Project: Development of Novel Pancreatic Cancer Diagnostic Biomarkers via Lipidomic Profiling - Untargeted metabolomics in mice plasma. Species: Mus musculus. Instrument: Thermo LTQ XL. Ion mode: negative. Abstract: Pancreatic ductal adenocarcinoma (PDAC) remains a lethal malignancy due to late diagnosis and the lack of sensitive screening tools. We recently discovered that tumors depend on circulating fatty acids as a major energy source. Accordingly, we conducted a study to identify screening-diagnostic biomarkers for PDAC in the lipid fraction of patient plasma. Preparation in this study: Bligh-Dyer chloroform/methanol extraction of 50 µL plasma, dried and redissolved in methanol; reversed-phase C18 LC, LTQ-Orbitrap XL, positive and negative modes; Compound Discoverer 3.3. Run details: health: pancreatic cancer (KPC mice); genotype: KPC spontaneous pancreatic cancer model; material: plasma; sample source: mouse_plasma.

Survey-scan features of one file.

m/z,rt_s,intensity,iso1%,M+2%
419.2,232,3.7e5,21,-
476.3,232,2.9e5,-,-
240.2,232,2.1e5,-,-
504.3,232,2.1e5,-,-
554.3,232,1.6e5,-,-
279.2,232,1.3e5,-,-
615.3,233,1.4e5,-,-
542.3,236,5.8e4,-,-
333.2,237,1.5e5,-,-
608.3,237,5.6e4,-,-
452.3,237,6.8e4,-,-
297.2,238,4.6e4,-,-
257.2,239,6.0e4,-,-
363.2,239,9.5e4,-,-
175.0,239,4.5e4,-,-
243.2,239,3.7e4,-,-
590.3,241,1.1e5,-,-
566.3,242,3.2e5,29,-
387.3,242,9.0e4,-,-
335.2,243,4.5e5,-,-
250.1,243,8.7e4,-,-
540.3,245,4.4e6,27,5
480.3,245,4.0e5,26,-
452.3,245,1.4e6,22,-
377.3,245,5.2e5,21,-
255.2,245,2.9e5,-,-
376.3,245,1.5e5,-,-
511.3,245,1.4e5,-,-
254.2,246,1.2e5,-,-
530.3,246,1.8e5,-,-
433.3,246,1.8e5,-,-
417.2,246,1.6e5,-,-
298.2,246,1.5e5,-,-
299.3,247,3.1e5,-,-
285.2,247,2.3e5,-,-
297.2,248,1.5e5,-,-
566.3,249,1.5e6,27,-
506.3,249,1.2e5,-,-
556.3,249,9.5e4,-,-
173.0,250,1.6e5,-,-
478.3,251,4.0e5,25,-
281.2,251,8.6e4,-,-
115.3,251,7.1e4,-,-
465.3,252,3.7e6,30,5
271.2,253,4.4e5,-,-
377.3,253,2.5e5,-,-
298.2,254,4.6e5,-,-
433.3,254,4.5e5,23,-
533.3,254,1.1e5,-,-
493.4,256,1.5e5,-,-
479.3,257,1.4e5,-,-
297.2,259,8.6e4,-,-
447.3,259,1.8e6,29,-
312.3,259,1.8e6,19,-
268.2,259,8.8e5,19,-
554.3,259,1.7e5,-,-
175.0,261,9.0e4,-,-
113.0,262,3.9e5,-,-
249.0,262,1.2e5,-,-
169.0,262,1.0e5,-,-
526.3,262,1.0e5,-,-
395.2,264,1.1e5,-,-
327.2,265,1.0e6,21,-
191.0,265,4.8e5,-,-
745.6,265,2.3e5,41,-
569.4,265,1.7e5,-,-
735.6,265,1.2e5,-,-
669.6,266,2.9e5,43,-
659.5,266,2.5e5,43,-
303.2,268,4.6e5,-,-
363.2,269,1.3e6,-,-
349.3,269,8.6e5,-,-
351.3,269,2.7e5,-,-
347.3,270,5.5e5,-,-
341.3,270,3.5e5,-,-
327.3,270,3.5e5,-,-
313.3,270,3.1e5,-,-
363.2,271,3.5e6,23,-
299.3,271,4.6e5,-,-
279.2,272,5.9e5,-,-
389.2,272,2.1e5,-,-
415.3,272,1.9e5,-,-
461.3,272,5.2e5,-,-
326.3,272,4.5e5,-,-
405.3,272,2.4e5,-,-
282.2,272,2.2e5,-,-
568.4,273,1.3e6,30,-
480.3,273,8.3e5,24,-
283.3,273,1.3e5,-,-
374.2,273,4.2e5,-,-
508.3,274,9.9e4,-,-
389.3,274,1.9e5,-,-
205.0,275,2.1e5,-,-
173.0,275,2.0e5,-,-
558.3,276,1.1e5,-,-
594.4,277,8.3e4,-,-
169.0,278,8.0e4,-,-
330.2,278,1.6e5,-,-
329.2,280,1.7e5,-,-
461.3,281,2.5e6,28,-
